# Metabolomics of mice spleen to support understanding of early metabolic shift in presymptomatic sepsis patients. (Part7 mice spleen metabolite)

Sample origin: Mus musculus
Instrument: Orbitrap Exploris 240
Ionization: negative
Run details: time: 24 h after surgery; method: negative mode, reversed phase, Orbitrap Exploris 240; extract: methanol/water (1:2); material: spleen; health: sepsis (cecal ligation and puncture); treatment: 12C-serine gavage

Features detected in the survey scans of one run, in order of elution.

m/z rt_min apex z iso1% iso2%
375.918 4.79 1.3e5 - - -
339.941 4.79 1.2e5 - - -
318.167 4.79 9.8e4 1 14 -
377.915 4.79 8.9e4 - - -
346.162 4.80 1.3e5 - - -
420.975 4.80 1.0e5 - - -
542.301 4.80 9.7e4 2 83 -
288.120 4.82 1.8e5 - - -
240.099 4.82 1.4e5 - - -
317.099 4.82 7.1e4 - - -
385.021 4.82 6.8e4 - - -
886.465 4.83 3.3e5 2 97 -
132.868 4.83 3.0e5 - - -
134.865 4.83 2.4e5 - - -
244.130 4.83 2.1e5 1 11 -
373.209 4.83 1.2e5 1 15 -
286.189 4.83 1.1e5 - - -
138.907 4.83 7.9e4 - - -
345.178 4.83 7.6e4 - - -
136.910 4.84 2.3e5 - - -
187.861 4.84 1.1e5 - - -
238.858 4.84 8.2e4 - - -
277.086 4.85 4.2e5 1 9 -
382.173 4.85 3.6e5 1 17 -
199.072 4.85 9.4e4 - - -
189.858 4.85 7.7e4 - - -
231.871 4.85 6.9e4 - - -
339.838 4.85 6.8e4 - - -
402.113 4.85 5.8e4 - - -
599.390 4.85 5.6e4 - - -
231.099 4.86 3.5e5 1 11 -
414.247 4.86 9.9e4 - - -
628.270 4.86 9.6e4 - - -
408.026 4.86 7.1e4 - - -
258.146 4.87 1.8e5 1 9 -
515.146 4.87 9.6e4 - - -
730.365 4.88 3.6e5 1 39 12
126.881 4.88 2.1e5 - - -
348.859 4.88 1.6e5 - - -
343.199 4.88 1.6e5 - - -
393.040 4.88 1.3e5 - - -
438.211 4.88 1.2e5 - - -
429.017 4.88 1.1e5 - - -
326.830 4.88 8.4e4 - - -
418.144 4.88 8.4e4 - - -
431.014 4.88 6.9e4 - - -
888.444 4.88 6.2e4 - - -
403.068 4.88 5.8e4 - - -
215.868 4.89 3.7e5 - - -
125.873 4.89 3.2e5 - - -
601.248 4.89 2.9e5 - - -
227.894 4.89 2.7e5 - - -
217.866 4.89 2.4e5 - - -
127.870 4.89 2.1e5 - - -
180.900 4.89 2.1e5 - - -
170.871 4.89 1.7e5 - - -
302.172 4.89 1.5e5 - - -
219.845 4.89 1.4e5 - - -
172.868 4.89 1.2e5 - - -
329.183 4.89 1.1e5 - - -
205.840 4.89 1.0e5 - - -
257.914 4.89 9.4e4 - - -
315.167 4.89 8.0e4 - - -
185.845 4.89 7.8e4 - - -
123.902 4.89 7.2e4 - - -
667.354 4.89 6.9e4 - - -
149.887 4.89 6.5e4 - - -
167.928 4.89 6.3e4 - - -
197.890 4.89 6.0e4 - - -
240.855 4.89 5.9e4 - - -
494.790 4.89 5.7e4 1 25 -
153.900 4.89 5.6e4 - - -
199.899 4.89 5.5e4 - - -
223.902 4.89 5.5e4 - - -
193.877 4.89 5.5e4 - - -
229.874 4.90 2.3e5 - - -
197.902 4.90 1.6e5 - - -
207.837 4.90 1.1e5 - - -
163.941 4.90 1.1e5 - - -
211.918 4.90 9.0e4 - - -
221.842 4.90 8.5e4 - - -
511.793 4.90 7.5e4 1 21 -
182.897 4.90 6.9e4 - - -
338.859 4.90 6.5e4 - - -
637.343 4.91 3.4e5 1 33 -
357.225 4.91 1.9e5 - - -
800.441 4.91 1.5e5 2 125 -
695.349 4.91 1.3e5 - - -
136.863 4.91 9.8e4 - - -
351.932 4.93 3.0e5 - - -
315.204 4.93 2.9e5 - - -
353.929 4.93 1.7e5 - - -
358.047 4.93 1.6e5 - - -
348.018 4.93 1.6e5 - - -
823.444 4.93 1.5e5 2 90 -
568.139 4.93 1.2e5 - - -
359.054 4.93 8.8e4 - - -
466.279 4.94 3.6e5 1 19 -
290.063 4.94 1.3e5 - - -
815.427 4.94 1.3e5 2 92 -
487.234 4.94 1.2e5 2 50 -
343.036 4.94 6.0e4 - - -
369.994 4.94 5.9e4 - - -
301.152 4.94 5.3e4 - - -
396.026 4.95 4.4e5 1 15 -
357.251 4.95 4.3e5 1 15 -
643.318 4.95 3.8e5 1 30 -
518.249 4.95 3.6e5 1 23 -
694.315 4.95 3.1e5 1 39 -
385.998 4.95 2.4e5 1 19 31
516.268 4.95 2.2e5 - - -
375.969 4.95 1.3e5 - - -
409.257 4.95 1.3e5 - - -
455.263 4.95 1.1e5 - - -
351.029 4.95 9.9e4 - - -
445.234 4.95 8.8e4 - - -
680.246 4.95 7.7e4 - - -
523.250 4.95 7.6e4 - - -
377.966 4.95 7.4e4 - - -
472.252 4.95 6.4e4 - - -
726.251 4.95 6.4e4 - - -
639.305 4.95 5.8e4 - - -
336.859 4.96 2.4e5 - - -
239.903 4.96 2.1e5 - - -
420.225 4.96 1.8e5 - - -
359.157 4.96 1.4e5 - - -
258.916 4.96 6.1e4 - - -
373.209 4.96 5.5e4 - - -
695.422 4.97 3.4e5 2 68 -
718.424 4.97 1.9e5 2 68 -
723.932 4.98 2.5e5 2 69 -
766.386 4.98 1.2e5 - - -
366.215 4.98 1.0e5 - - -
746.934 4.98 9.0e4 2 76 -
358.173 4.98 8.6e4 - - -
258.146 4.99 3.5e5 1 15 -
371.981 4.99 2.9e5 - - -
326.984 4.99 2.9e5 - - -
337.012 4.99 2.6e5 - - -
361.953 4.99 2.1e5 - - -
351.081 4.99 1.7e5 - - -
363.950 4.99 1.4e5 - - -
251.053 4.99 1.3e5 - - -
383.114 4.99 9.9e4 - - -
373.979 4.99 9.0e4 - - -
372.139 4.99 8.8e4 - - -
482.944 4.99 6.9e4 - - -
304.151 4.99 6.0e4 - - -
305.075 4.99 5.4e4 - - -
334.081 5.00 2.8e5 - - -
325.989 5.00 2.6e5 - - -
492.131 5.00 2.4e5 - - -
502.174 5.00 2.2e5 - - -
338.015 5.00 2.0e5 - - -
327.987 5.00 2.0e5 1 37 17
439.220 5.00 1.8e5 - - -
528.110 5.00 1.7e5 - - -
291.021 5.00 1.5e5 - - -
524.284 5.00 1.3e5 - - -
301.050 5.00 1.2e5 - - -
434.085 5.00 1.0e5 - - -
326.997 5.00 9.4e4 - - -
290.013 5.00 8.9e4 - - -
431.182 5.00 8.1e4 - - -
494.141 5.00 7.7e4 - - -
342.052 5.00 6.8e4 - - -
317.093 5.00 6.6e4 - - -
395.205 5.00 6.3e4 - - -
244.130 5.01 3.6e5 - - -
280.107 5.01 2.2e5 - - -
300.041 5.01 1.5e5 - - -
386.113 5.01 1.4e5 - - -
290.136 5.01 1.3e5 - - -
288.157 5.01 1.0e5 - - -
419.009 5.01 9.8e4 - - -
375.102 5.01 8.2e4 - - -
496.241 5.01 7.7e4 - - -
345.178 5.01 6.6e4 - - -
400.181 5.01 5.6e4 - - -
373.003 5.01 5.4e4 - - -
344.051 5.01 5.2e4 - - -
245.096 5.03 1.2e5 - - -
429.126 5.03 7.5e4 - - -
354.176 5.03 6.4e4 - - -
385.257 5.04 1.6e5 - - -
345.214 5.04 1.3e5 - - -
348.018 5.04 6.3e4 - - -
315.204 5.04 5.4e4 - - -
205.035 5.05 1.1e5 - - -
408.002 5.05 8.4e4 - - -
203.082 5.05 7.5e4 - - -
554.270 5.05 7.0e4 - - -
803.236 5.06 4.5e5 - - -
589.074 5.06 3.2e5 1 29 -
571.131 5.06 2.8e5 - - -
335.061 5.06 2.2e5 - - -
557.137 5.06 2.0e5 - - -
635.079 5.06 1.6e5 - - -
588.254 5.06 1.6e5 - - -
649.148 5.06 1.5e5 - - -
588.066 5.06 1.4e5 - - -
326.057 5.06 1.3e5 - - -
366.998 5.06 1.1e5 - - -
431.063 5.06 7.8e4 - - -
387.225 5.06 7.8e4 - - -
383.043 5.06 7.6e4 - - -
735.004 5.06 7.3e4 - - -
657.061 5.06 6.8e4 - - -
396.189 5.06 6.5e4 - - -
397.031 5.06 6.3e4 - - -
135.030 5.06 5.7e4 - - -
505.171 5.06 5.5e4 - - -
411.996 5.07 4.5e5 - - -
360.071 5.07 9.8e4 - - -
512.929 5.07 8.9e4 - - -
386.241 5.07 5.5e4 - - -
391.938 5.08 3.8e5 1 22 68
401.967 5.08 2.5e5 1 19 30
851.511 5.08 1.5e5 1 44 -
429.912 5.08 7.2e4 - - -
343.210 5.08 6.8e4 - - -
427.915 5.08 5.4e4 - - -
400.257 5.09 1.5e5 1 20 -
386.155 5.09 1.3e5 - - -
197.902 5.09 1.0e5 - - -
679.080 5.09 7.4e4 - - -
288.120 5.09 5.5e4 - - -
357.251 5.10 1.6e5 - - -
332.194 5.10 1.3e5 - - -
943.979 5.10 1.2e5 2 93 -
415.231 5.10 7.1e4 - - -
366.015 5.10 6.2e4 - - -
345.178 5.10 6.1e4 - - -
301.152 5.10 6.0e4 - - -
527.259 5.10 5.8e4 - - -
396.077 5.11 4.3e5 - - -
345.080 5.11 2.0e5 - - -
486.221 5.11 1.8e5 1 19 -
427.007 5.11 1.2e5 - - -
324.168 5.11 9.4e4 - - -
318.061 5.11 9.1e4 - - -
372.189 5.11 8.5e4 - - -
332.031 5.12 2.4e5 - - -
478.129 5.12 2.3e5 - - -
322.003 5.12 2.0e5 - - -
311.974 5.12 1.7e5 - - -
190.018 5.12 1.5e5 - - -
480.126 5.12 9.9e4 - - -
313.971 5.12 9.2e4 - - -
382.010 5.12 7.0e4 - - -
329.183 5.12 6.7e4 - - -
112.040 5.12 5.6e4 - - -
327.987 5.14 3.8e5 - - -
300.042 5.14 2.3e5 - - -
291.021 5.14 2.0e5 - - -
554.222 5.14 1.9e5 - - -
301.050 5.14 1.8e5 - - -
326.997 5.14 1.7e5 1 11 83
290.013 5.14 1.4e5 - - -
317.093 5.14 1.3e5 - - -
488.158 5.14 1.2e5 - - -
344.051 5.14 1.0e5 - - -
414.034 5.14 8.3e4 - - -
269.112 5.14 7.8e4 - - -
446.980 5.14 7.8e4 - - -
404.005 5.14 7.6e4 - - -
293.018 5.14 7.2e4 - - -
334.023 5.14 6.4e4 - - -
342.053 5.14 6.4e4 - - -
359.024 5.14 6.3e4 - - -
359.230 5.14 6.2e4 - - -
348.996 5.14 5.8e4 - - -
309.113 5.15 2.1e5 - - -
385.257 5.15 1.4e5 - - -
332.147 5.15 6.9e4 - - -
730.940 5.15 6.1e4 - - -
294.110 5.16 4.5e5 - - -
376.066 5.16 2.5e5 - - -
423.037 5.16 1.7e5 - - -
127.870 5.16 1.5e5 - - -
164.836 5.16 1.4e5 - - -
378.040 5.16 1.1e5 - - -
413.008 5.16 1.1e5 - - -
402.980 5.16 8.9e4 1 31 -
326.830 5.16 7.5e4 - - -
352.115 5.16 6.5e4 - - -
273.065 5.16 6.3e4 - - -
153.900 5.16 5.8e4 - - -
303.084 5.17 6.9e4 - - -
387.188 5.17 5.3e4 - - -
359.947 5.18 1.3e5 - - -
134.988 5.18 8.0e4 - - -
571.219 5.18 6.2e4 - - -
465.211 5.18 5.9e4 1 27 -
379.199 5.18 5.5e4 - - -
385.972 5.19 4.0e5 1 16 30
375.943 5.19 3.5e5 1 12 66
365.071 5.19 3.5e5 1 12 -
212.104 5.19 2.8e5 1 10 -
411.920 5.19 2.1e5 - - -
287.055 5.19 1.8e5 - - -
337.137 5.19 1.7e5 - - -
413.917 5.19 1.5e5 - - -
319.066 5.19 1.4e5 - - -
320.146 5.19 1.3e5 - - -
343.199 5.19 1.2e5 - - -
419.063 5.19 9.7e4 - - -
288.157 5.19 9.3e4 - - -
367.047 5.19 9.0e4 - - -
252.075 5.19 8.5e4 - - -
399.008 5.19 8.4e4 - - -
242.115 5.19 6.5e4 - - -
289.052 5.19 6.2e4 - - -
315.167 5.19 5.7e4 - - -
858.456 5.20 6.4e4 - - -
102.949 5.21 3.2e5 - - -
219.845 5.21 1.0e5 - - -
221.843 5.21 7.6e4 - - -
601.368 5.21 6.7e4 - - -
373.173 5.21 5.5e4 - - -
227.894 5.22 2.0e5 - - -
553.238 5.22 1.8e5 - - -
217.866 5.22 1.6e5 - - -
459.997 5.22 1.0e5 - - -
522.269 5.22 9.4e4 - - -
205.840 5.22 7.6e4 - - -
789.452 5.22 6.3e4 2 104 -
402.113 5.24 4.6e5 1 15 -
308.125 5.24 3.8e5 - - -
324.097 5.24 3.4e5 - - -
286.026 5.24 2.3e5 - - -
288.120 5.24 1.9e5 - - -
351.116 5.24 1.5e5 - - -
275.997 5.24 1.5e5 - - -
355.235 5.24 9.6e4 - - -
326.094 5.24 9.4e4 - - -
389.990 5.24 7.8e4 - - -
289.034 5.24 7.3e4 - - -
330.036 5.24 7.3e4 - - -
255.096 5.24 7.1e4 - - -
400.019 5.24 6.9e4 - - -
315.968 5.24 6.8e4 - - -
287.034 5.25 2.2e5 - - -
277.005 5.25 1.6e5 - - -
312.982 5.25 1.2e5 - - -
371.071 5.25 1.0e5 - - -
143.119 5.25 9.8e4 - - -
334.980 5.25 9.0e4 - - -
303.078 5.25 8.9e4 - - -
314.979 5.25 8.3e4 - - -
742.321 5.25 7.2e4 - - -
373.209 5.25 5.8e4 - - -
432.964 5.25 5.6e4 - - -
412.020 5.26 3.5e5 - - -
302.066 5.26 3.0e5 - - -
454.206 5.26 2.6e5 - - -
329.085 5.26 2.1e5 - - -
334.077 5.26 1.5e5 - - -
343.199 5.26 1.3e5 - - -
142.051 5.26 1.2e5 - - -
366.014 5.26 1.1e5 - - -
449.215 5.26 9.0e4 - - -
401.991 5.26 7.9e4 - - -
304.063 5.26 7.1e4 - - -
510.126 5.26 6.8e4 - - -
411.012 5.27 3.5e5 - - -
362.042 5.27 1.5e5 - - -
400.983 5.27 1.3e5 - - -
390.954 5.27 8.8e4 - - -
380.031 5.27 7.2e4 - - -
511.945 5.27 6.7e4 - - -
392.951 5.27 5.8e4 - - -
346.162 5.28 1.0e5 - - -
215.869 5.29 2.7e5 - - -
125.873 5.29 2.3e5 - - -
908.475 5.29 1.3e5 1 55 -
256.955 5.29 1.2e5 - - -
340.141 5.29 6.2e4 - - -
344.183 5.30 3.2e5 1 20 -
396.026 5.30 2.3e5 - - -
331.178 5.30 2.2e5 - - -
375.969 5.30 2.1e5 - - -
385.998 5.30 2.0e5 - - -
377.966 5.30 1.4e5 - - -
357.961 5.30 1.2e5 - - -
185.845 5.30 8.3e4 - - -
326.830 5.30 7.5e4 - - -
207.837 5.30 7.4e4 - - -
170.833 5.30 6.8e4 - - -
387.995 5.30 6.7e4 - - -
332.014 5.30 6.3e4 - - -
233.097 5.31 2.5e5 - - -
659.302 5.31 2.2e5 1 29 -
304.028 5.31 1.4e5 - - -
556.140 5.31 1.1e5 - - -
363.011 5.31 7.4e4 - - -
342.002 5.32 4.5e5 - - -
341.013 5.32 4.1e5 1 11 57
315.065 5.32 4.0e5 - - -
305.036 5.32 4.0e5 - - -
